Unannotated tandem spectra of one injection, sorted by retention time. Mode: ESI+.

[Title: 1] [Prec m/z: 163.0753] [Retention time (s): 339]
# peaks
- 105.0134 (Intensität 17)
- 163.0780 (Intensität 100)
//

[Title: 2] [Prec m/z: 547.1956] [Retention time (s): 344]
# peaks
- 233.0776 (Intensität 25)
- 267.9499 (Intensität 3)
- 319.0526 (Intensität 3)
- 337.0411 (Intensität 7)
- 337.1020 (Intensität 100)
- 338.0276 (Intensität 3)
- 338.1070 (Intensität 14)
- 339.1218 (Intensität 3)
- 339.2253 (Intensität 5)
- 365.1448 (Intensität 5)
//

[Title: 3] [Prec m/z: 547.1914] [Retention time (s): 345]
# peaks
- 131.9663 (Intensität 2)
- 151.9777 (Intensität 4)
- 201.0169 (Intensität 3)
- 233.0756 (Intensität 17)
- 235.0873 (Intensität 4)
- 237.9517 (Intensität 3)
- 337.1039 (Intensität 100)
- 338.0335 (Intensität 4)
- 338.1053 (Intensität 24)
- 339.1151 (Intensität 6)
//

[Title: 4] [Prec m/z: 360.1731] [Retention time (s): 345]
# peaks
- 105.0289 (Intensität 19)
- 163.0409 (Intensität 16)
- 163.0744 (Intensität 100)
- 164.0749 (Intensität 14)
- 165.0831 (Intensität 16)
- 237.1327 (Intensität 9)
- 339.2301 (Intensität 11)
- 340.2336 (Intensität 10)
- 343.0994 (Intensität 8)
- 355.0965 (Intensität 7)
//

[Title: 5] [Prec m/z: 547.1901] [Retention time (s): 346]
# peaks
- 164.9586 (Intensität 3)
- 233.0443 (Intensität 3)
- 233.0749 (Intensität 11)
- 234.0563 (Intensität 3)
- 337.1036 (Intensität 100)
- 337.9818 (Intensität 3)
- 338.0578 (Intensität 3)
- 338.1105 (Intensität 25)
- 339.1184 (Intensität 5)
- 407.0265 (Intensität 4)
//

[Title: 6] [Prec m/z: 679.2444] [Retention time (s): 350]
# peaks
- 337.0469 (Intensität 7)
- 337.1021 (Intensität 42)
- 338.1085 (Intensität 11)
- 365.0322 (Intensität 4)
- 365.1360 (Intensität 100)
- 366.1355 (Intensität 17)
- 367.1256 (Intensität 4)
- 367.1540 (Intensität 4)
- 406.1636 (Intensität 3)
- 421.2856 (Intensität 2)
//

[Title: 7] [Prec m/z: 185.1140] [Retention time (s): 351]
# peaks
- 121.1038 (Intensität 21)
- 166.1003 (Intensität 8)
- 185.1123 (Intensität 100)
//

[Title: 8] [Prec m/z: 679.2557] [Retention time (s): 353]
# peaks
- 264.8297 (Intensität 2)
- 337.1066 (Intensität 54)
- 338.1063 (Intensität 9)
- 339.0626 (Intensität 2)
- 365.0245 (Intensität 3)
- 365.1364 (Intensität 100)
- 366.1343 (Intensität 15)
- 367.1351 (Intensität 5)
//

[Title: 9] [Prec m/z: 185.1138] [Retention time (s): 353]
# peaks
- 84.9549 (Intensität 23)
- 162.0067 (Intensität 14)
- 185.1133 (Intensität 100)
//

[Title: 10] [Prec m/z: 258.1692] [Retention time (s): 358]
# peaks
- 149.0424 (Intensität 12)
- 150.1241 (Intensität 12)
- 167.0560 (Intensität 100)
- 235.1534 (Intensität 49)
- 237.0919 (Intensität 11)
- 237.1290 (Intensität 12)
- 238.1271 (Intensität 13)
- 238.1415 (Intensität 18)
- 239.1234 (Intensität 14)
- 256.1695 (Intensität 16)
//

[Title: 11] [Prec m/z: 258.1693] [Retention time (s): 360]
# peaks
- 111.1205 (Intensität 14)
- 133.0508 (Intensität 16)
- 149.0401 (Intensität 17)
- 167.0276 (Intensität 20)
- 167.0577 (Intensität 100)
- 168.0561 (Intensität 16)
- 235.1536 (Intensität 50)
- 236.1465 (Intensität 15)
- 237.1133 (Intensität 29)
- 237.1335 (Intensität 35)
//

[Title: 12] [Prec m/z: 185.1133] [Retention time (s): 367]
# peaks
- 86.0943 (Intensität 11)
- 117.9830 (Intensität 11)
- 119.0045 (Intensität 7)
- 123.0086 (Intensität 16)
- 137.0541 (Intensität 16)
- 160.9806 (Intensität 22)
- 163.1083 (Intensität 19)
- 179.9740 (Intensität 17)
- 181.9455 (Intensität 16)
- 185.1136 (Intensität 100)
//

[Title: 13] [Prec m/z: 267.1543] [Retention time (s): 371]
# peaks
- 117.0324 (Intensität 16)
- 245.9159 (Intensität 8)
- 255.0437 (Intensität 9)
- 267.1573 (Intensität 100)
//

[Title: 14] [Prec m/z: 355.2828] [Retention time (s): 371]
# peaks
- 105.0294 (Intensität 46)
- 139.1480 (Intensität 54)
- 170.1582 (Intensität 54)
- 202.0880 (Intensität 63)
- 331.2578 (Intensität 100)
- 331.3072 (Intensität 86)
- 332.3122 (Intensität 47)
- 338.6595 (Intensität 39)
- 350.8918 (Intensität 49)
- 353.2887 (Intensität 53)
//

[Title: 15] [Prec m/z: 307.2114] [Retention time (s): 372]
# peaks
- 170.9848 (Intensität 12)
- 171.0143 (Intensität 13)
- 199.0199 (Intensität 13)
- 225.1226 (Intensität 13)
- 239.0828 (Intensität 11)
- 265.9615 (Intensität 10)
- 268.0555 (Intensität 9)
- 305.2114 (Intensität 12)
- 305.2309 (Intensität 10)
- 307.2102 (Intensität 100)
//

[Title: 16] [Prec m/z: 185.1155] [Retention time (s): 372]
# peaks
- 105.0319 (Intensität 14)
- 111.9856 (Intensität 14)
- 123.1212 (Intensität 17)
- 125.0952 (Intensität 15)
- 144.0022 (Intensität 13)
- 145.1101 (Intensität 4)
- 145.1267 (Intensität 5)
- 167.0585 (Intensität 4)
- 168.0987 (Intensität 12)
- 185.1117 (Intensität 100)
//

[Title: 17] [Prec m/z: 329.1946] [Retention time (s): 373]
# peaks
- 160.9865 (Intensität 11)
- 171.0126 (Intensität 34)
- 187.1183 (Intensität 11)
- 223.1235 (Intensität 11)
- 224.1205 (Intensität 11)
- 239.1097 (Intensität 21)
- 307.1797 (Intensität 13)
- 307.2161 (Intensität 61)
- 308.2016 (Intensität 26)
- 329.1957 (Intensität 100)
//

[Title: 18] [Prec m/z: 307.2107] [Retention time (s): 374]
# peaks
- 153.0120 (Intensität 3)
- 171.0137 (Intensität 17)
- 172.0122 (Intensität 3)
- 223.0916 (Intensität 4)
- 223.1215 (Intensität 13)
- 224.1218 (Intensität 3)
- 239.1097 (Intensität 10)
- 240.1151 (Intensität 5)
- 263.0958 (Intensität 3)
- 307.2126 (Intensität 100)
//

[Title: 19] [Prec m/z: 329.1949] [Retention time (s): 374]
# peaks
- 121.0013 (Intensität 15)
- 137.0055 (Intensität 19)
- 138.0137 (Intensität 12)
- 155.0238 (Intensität 12)
- 171.0139 (Intensität 29)
- 222.8186 (Intensität 11)
- 223.1149 (Intensität 37)
- 239.1103 (Intensität 20)
- 307.2112 (Intensität 100)
- 308.2142 (Intensität 12)
//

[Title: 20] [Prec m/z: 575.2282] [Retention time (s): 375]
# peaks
- 233.0798 (Intensität 26)
- 261.0794 (Intensität 20)
- 261.1035 (Intensität 41)
- 337.0629 (Intensität 16)
- 337.1087 (Intensität 59)
- 338.1167 (Intensität 18)
- 365.1319 (Intensität 100)
- 366.1376 (Intensität 39)
- 369.1601 (Intensität 9)
- 452.1364 (Intensität 11)
//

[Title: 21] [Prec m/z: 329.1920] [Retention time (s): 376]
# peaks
- 121.0112 (Intensität 15)
- 149.0573 (Intensität 15)
- 171.0121 (Intensität 45)
- 221.1047 (Intensität 19)
- 223.1129 (Intensität 34)
- 239.1160 (Intensität 26)
- 307.2083 (Intensität 100)
- 308.2137 (Intensität 13)
- 317.9026 (Intensität 15)
- 329.1963 (Intensität 79)
//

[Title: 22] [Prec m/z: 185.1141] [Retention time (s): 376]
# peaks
- 131.9756 (Intensität 100)
- 160.9510 (Intensität 83)
- 179.9921 (Intensität 75)
//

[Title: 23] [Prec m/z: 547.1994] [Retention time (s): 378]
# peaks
- 166.9491 (Intensität 3)
- 233.0784 (Intensität 13)
- 234.0906 (Intensität 4)
- 245.9190 (Intensität 3)
- 336.9338 (Intensität 4)
- 337.0980 (Intensität 100)
- 338.1101 (Intensität 26)
- 339.0959 (Intensität 3)
- 395.2039 (Intensität 3)
- 526.4770 (Intensität 5)
//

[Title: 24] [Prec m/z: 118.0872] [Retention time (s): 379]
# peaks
- 117.1055 (Intensität 13)
- 118.0646 (Intensität 16)
- 118.0860 (Intensität 100)
//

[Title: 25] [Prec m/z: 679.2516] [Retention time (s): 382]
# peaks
- 319.1418 (Intensität 2)
- 337.0984 (Intensität 60)
- 338.1079 (Intensität 7)
- 365.1320 (Intensität 100)
- 366.0332 (Intensität 2)
- 366.1346 (Intensität 22)
- 367.1481 (Intensität 6)
//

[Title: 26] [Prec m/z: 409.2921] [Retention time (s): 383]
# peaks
- 130.0214 (Intensität 10)
- 224.0714 (Intensität 7)
- 267.0476 (Intensität 3)
- 278.7673 (Intensität 5)
- 321.2181 (Intensität 5)
- 329.0513 (Intensität 8)
- 340.2062 (Intensität 6)
- 351.0545 (Intensität 7)
- 409.2906 (Intensität 100)
//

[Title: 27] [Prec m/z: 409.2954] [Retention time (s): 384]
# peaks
- 133.9745 (Intensität 9)
- 244.9555 (Intensität 7)
- 291.1272 (Intensität 7)
- 293.1152 (Intensität 9)
- 300.0565 (Intensität 8)
- 339.2222 (Intensität 7)
- 349.1799 (Intensität 10)
- 357.2204 (Intensität 10)
- 389.2187 (Intensität 7)
- 409.2934 (Intensität 100)
//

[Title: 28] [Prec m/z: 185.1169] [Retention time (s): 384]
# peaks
- 160.9713 (Intensität 15)
- 163.1140 (Intensität 14)
- 185.1159 (Intensität 100)
//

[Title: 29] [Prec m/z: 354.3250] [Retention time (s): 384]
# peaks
- 151.1483 (Intensität 66)
- 253.0085 (Intensität 35)
- 303.1060 (Intensität 55)
- 303.1801 (Intensität 100)
- 311.2724 (Intensität 64)
- 313.2794 (Intensität 53)
- 331.3127 (Intensität 50)
- 336.1976 (Intensität 65)
- 340.9985 (Intensität 65)
- 349.3062 (Intensität 46)
//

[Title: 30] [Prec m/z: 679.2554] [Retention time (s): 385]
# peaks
- 337.0016 (Intensität 3)
- 337.0243 (Intensität 3)
- 337.1017 (Intensität 39)
- 338.1122 (Intensität 11)
- 339.1098 (Intensität 2)
- 365.0318 (Intensität 2)
- 365.1370 (Intensität 100)
- 366.1382 (Intensität 23)
//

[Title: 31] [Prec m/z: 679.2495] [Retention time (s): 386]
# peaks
- 337.0363 (Intensität 3)
- 337.1008 (Intensität 48)
- 338.1000 (Intensität 13)
- 339.1094 (Intensität 3)
- 355.2834 (Intensität 3)
- 364.9421 (Intensität 2)
- 365.0790 (Intensität 14)
- 365.1347 (Intensität 100)
- 366.0534 (Intensität 3)
- 366.1388 (Intensität 28)
//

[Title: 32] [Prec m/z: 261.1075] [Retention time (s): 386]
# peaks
- 191.1253 (Intensität 10)
- 261.1115 (Intensität 100)
//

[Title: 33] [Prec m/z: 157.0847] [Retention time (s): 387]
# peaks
- 115.0805 (Intensität 14)
- 136.9564 (Intensität 23)
- 157.0854 (Intensität 100)
//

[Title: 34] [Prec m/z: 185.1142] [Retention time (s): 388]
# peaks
- 131.9682 (Intensität 8)
- 146.9594 (Intensität 15)
- 167.1350 (Intensität 4)
- 178.9939 (Intensität 16)
- 181.1308 (Intensität 15)
- 185.1137 (Intensität 100)
//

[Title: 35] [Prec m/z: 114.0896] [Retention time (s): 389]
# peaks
- 114.0935 (Intensität 100)
//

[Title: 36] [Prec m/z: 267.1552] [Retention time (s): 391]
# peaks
- 93.0628 (Intensität 20)
- 205.1984 (Intensität 21)
- 220.2088 (Intensität 19)
- 246.0409 (Intensität 5)
- 247.2413 (Intensität 9)
- 251.2279 (Intensität 22)
- 267.1538 (Intensität 100)
//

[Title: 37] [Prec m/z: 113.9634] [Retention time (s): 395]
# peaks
- 113.9559 (Intensität 4)
- 114.0936 (Intensität 100)
//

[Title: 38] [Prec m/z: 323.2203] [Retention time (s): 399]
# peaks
- 254.8909 (Intensität 93)
- 265.1366 (Intensität 59)
- 305.2103 (Intensität 40)
- 307.2108 (Intensität 63)
- 318.8601 (Intensität 49)
- 321.2419 (Intensität 100)
//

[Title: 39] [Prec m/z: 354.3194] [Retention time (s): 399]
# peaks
- 99.0126 (Intensität 71)
- 121.0699 (Intensität 46)
- 129.0773 (Intensität 69)
- 131.0899 (Intensität 67)
- 225.1755 (Intensität 58)
- 331.0201 (Intensität 47)
- 331.2885 (Intensität 63)
- 332.2733 (Intensität 100)
- 332.3025 (Intensität 51)
- 354.3218 (Intensität 81)
//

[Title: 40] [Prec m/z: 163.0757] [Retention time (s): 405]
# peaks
- 105.0097 (Intensität 15)
- 105.0331 (Intensität 10)
- 114.9612 (Intensität 20)
- 131.9800 (Intensität 12)
- 163.0734 (Intensität 100)
//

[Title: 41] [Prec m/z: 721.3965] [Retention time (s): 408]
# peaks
- 285.0672 (Intensität 18)
- 306.9800 (Intensität 16)
- 337.1009 (Intensität 32)
- 338.1092 (Intensität 36)
- 407.2789 (Intensität 100)
- 409.2411 (Intensität 20)
- 409.2860 (Intensität 39)
- 410.2888 (Intensität 16)
- 425.9778 (Intensität 14)
- 575.9926 (Intensität 16)
//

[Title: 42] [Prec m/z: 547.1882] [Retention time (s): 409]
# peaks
- 233.0435 (Intensität 5)
- 233.0761 (Intensität 14)
- 235.0899 (Intensität 4)
- 337.0418 (Intensität 12)
- 337.1030 (Intensität 100)
- 337.1546 (Intensität 5)
- 338.1057 (Intensität 18)
- 339.1115 (Intensität 4)
- 385.2828 (Intensität 4)
- 407.0439 (Intensität 4)
//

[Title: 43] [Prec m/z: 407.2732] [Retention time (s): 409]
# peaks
- 233.0733 (Intensität 7)
- 235.0848 (Intensität 5)
- 239.9966 (Intensität 6)
- 282.1632 (Intensität 7)
- 295.1449 (Intensität 9)
- 331.2010 (Intensität 8)
- 339.2127 (Intensität 6)
- 365.1070 (Intensität 6)
- 399.2338 (Intensität 6)
- 407.2733 (Intensität 100)
//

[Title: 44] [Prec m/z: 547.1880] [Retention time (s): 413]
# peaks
- 151.9259 (Intensität 6)
- 175.9906 (Intensität 6)
- 233.0800 (Intensität 19)
- 256.9768 (Intensität 9)
- 276.9364 (Intensität 6)
- 337.0326 (Intensität 7)
- 337.0982 (Intensität 100)
- 338.1082 (Intensität 20)
- 339.1208 (Intensität 6)
- 379.1553 (Intensität 8)
//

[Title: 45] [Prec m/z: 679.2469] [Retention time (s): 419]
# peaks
- 337.0552 (Intensität 4)
- 337.1005 (Intensität 33)
- 338.1032 (Intensität 11)
- 339.1096 (Intensität 2)
- 365.0505 (Intensität 2)
- 365.1364 (Intensität 100)
- 366.1419 (Intensität 17)
- 367.1439 (Intensität 3)
//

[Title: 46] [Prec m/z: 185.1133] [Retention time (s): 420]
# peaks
- 85.0648 (Intensität 12)
- 154.9657 (Intensität 10)
- 179.9298 (Intensität 12)
- 180.0149 (Intensität 10)
- 185.1113 (Intensität 100)
//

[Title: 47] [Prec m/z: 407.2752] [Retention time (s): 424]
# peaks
- 124.0393 (Intensität 2)
- 169.0522 (Intensität 2)
- 233.0785 (Intensität 3)
- 281.1727 (Intensität 11)
- 282.1881 (Intensität 1)
- 295.1150 (Intensität 1)
- 322.1986 (Intensität 1)
- 390.9356 (Intensität 1)
- 405.0220 (Intensität 1)
- 407.2711 (Intensität 100)
//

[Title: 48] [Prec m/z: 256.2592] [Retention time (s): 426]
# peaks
- 144.1034 (Intensität 5)
- 157.1290 (Intensität 16)
- 167.1473 (Intensität 8)
- 188.0007 (Intensität 10)
- 256.2585 (Intensität 100)
//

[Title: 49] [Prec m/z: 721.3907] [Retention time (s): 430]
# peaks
- 337.0585 (Intensität 4)
- 337.0992 (Intensität 12)
- 339.1108 (Intensität 4)
- 407.1688 (Intensität 4)
- 407.2137 (Intensität 16)
- 407.2743 (Intensität 100)
- 408.2788 (Intensität 15)
- 408.3830 (Intensität 3)
- 421.2170 (Intensität 3)
- 496.3482 (Intensität 3)
//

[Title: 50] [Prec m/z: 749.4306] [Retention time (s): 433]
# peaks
- 331.3299 (Intensität 4)
- 338.1075 (Intensität 5)
- 365.0751 (Intensität 4)
- 365.1371 (Intensität 18)
- 407.2045 (Intensität 8)
- 407.2776 (Intensität 100)
- 408.2427 (Intensität 4)
- 408.2815 (Intensität 13)
- 438.1820 (Intensität 4)
- 540.0624 (Intensität 4)
//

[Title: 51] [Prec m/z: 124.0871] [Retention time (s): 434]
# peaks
- 123.9655 (Intensität 18)
- 124.0580 (Intensität 27)
- 124.0898 (Intensität 100)
//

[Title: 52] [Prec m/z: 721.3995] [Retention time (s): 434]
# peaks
- 337.1032 (Intensität 16)
- 338.0765 (Intensität 6)
- 407.1502 (Intensität 6)
- 407.1794 (Intensität 7)
- 407.2750 (Intensität 100)
- 408.2878 (Intensität 29)
- 409.2827 (Intensität 5)
- 437.1688 (Intensität 6)
- 632.3016 (Intensität 5)
- 719.4320 (Intensität 5)
//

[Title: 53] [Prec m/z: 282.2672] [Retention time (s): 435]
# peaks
- 83.0894 (Intensität 80)
- 111.1044 (Intensität 64)
- 151.1511 (Intensität 94)
- 177.1455 (Intensität 64)
- 181.1287 (Intensität 81)
- 247.2432 (Intensität 80)
- 248.2325 (Intensität 72)
- 259.0674 (Intensität 100)
- 265.0864 (Intensität 79)
- 265.2644 (Intensität 76)
//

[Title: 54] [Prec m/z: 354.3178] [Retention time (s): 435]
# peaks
- 99.0646 (Intensität 17)
- 121.0633 (Intensität 15)
- 135.0851 (Intensität 16)
- 233.0734 (Intensität 18)
- 313.2939 (Intensität 24)
- 331.1667 (Intensität 15)
- 331.2871 (Intensität 34)
- 349.3084 (Intensität 17)
- 349.3284 (Intensität 15)
- 354.3224 (Intensität 100)
//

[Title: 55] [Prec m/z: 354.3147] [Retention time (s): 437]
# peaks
- 97.0984 (Intensität 19)
- 99.0895 (Intensität 22)
- 145.1026 (Intensität 20)
- 147.0878 (Intensität 20)
- 251.1055 (Intensität 23)
- 304.2538 (Intensität 23)
- 313.2981 (Intensität 23)
- 331.3024 (Intensität 100)
- 332.3174 (Intensität 29)
- 354.3123 (Intensität 75)
//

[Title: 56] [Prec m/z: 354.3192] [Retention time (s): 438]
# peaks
- 95.0066 (Intensität 19)
- 117.0637 (Intensität 13)
- 155.1161 (Intensität 23)
- 313.2249 (Intensität 15)
- 313.2750 (Intensität 37)
- 324.0293 (Intensität 19)
- 331.3011 (Intensität 100)
- 332.2725 (Intensität 15)
- 332.3062 (Intensität 16)
- 349.3127 (Intensität 22)
//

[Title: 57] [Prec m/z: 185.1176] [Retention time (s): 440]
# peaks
- 161.9721 (Intensität 11)
- 167.0777 (Intensität 19)
- 178.9779 (Intensität 5)
- 185.1168 (Intensität 100)
//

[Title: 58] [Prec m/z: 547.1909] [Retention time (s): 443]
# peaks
- 233.0660 (Intensität 11)
- 234.0702 (Intensität 4)
- 321.1842 (Intensität 3)
- 336.1296 (Intensität 3)
- 336.9738 (Intensität 3)
- 337.1021 (Intensität 100)
- 337.9245 (Intensität 3)
- 338.0478 (Intensität 6)
- 338.1042 (Intensität 31)
- 339.0952 (Intensität 4)
//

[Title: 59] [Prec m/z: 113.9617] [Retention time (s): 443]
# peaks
- 96.0849 (Intensität 100)
- 113.9603 (Intensität 74)
//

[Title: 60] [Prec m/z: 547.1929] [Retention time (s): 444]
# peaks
- 113.0542 (Intensität 6)
- 115.9516 (Intensität 6)
- 233.0083 (Intensität 7)
- 233.0796 (Intensität 18)
- 255.0892 (Intensität 7)
- 337.1041 (Intensität 100)
- 338.0798 (Intensität 15)
- 338.1075 (Intensität 13)
- 492.4344 (Intensität 5)
- 509.4747 (Intensität 6)
//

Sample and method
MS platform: maXis
Run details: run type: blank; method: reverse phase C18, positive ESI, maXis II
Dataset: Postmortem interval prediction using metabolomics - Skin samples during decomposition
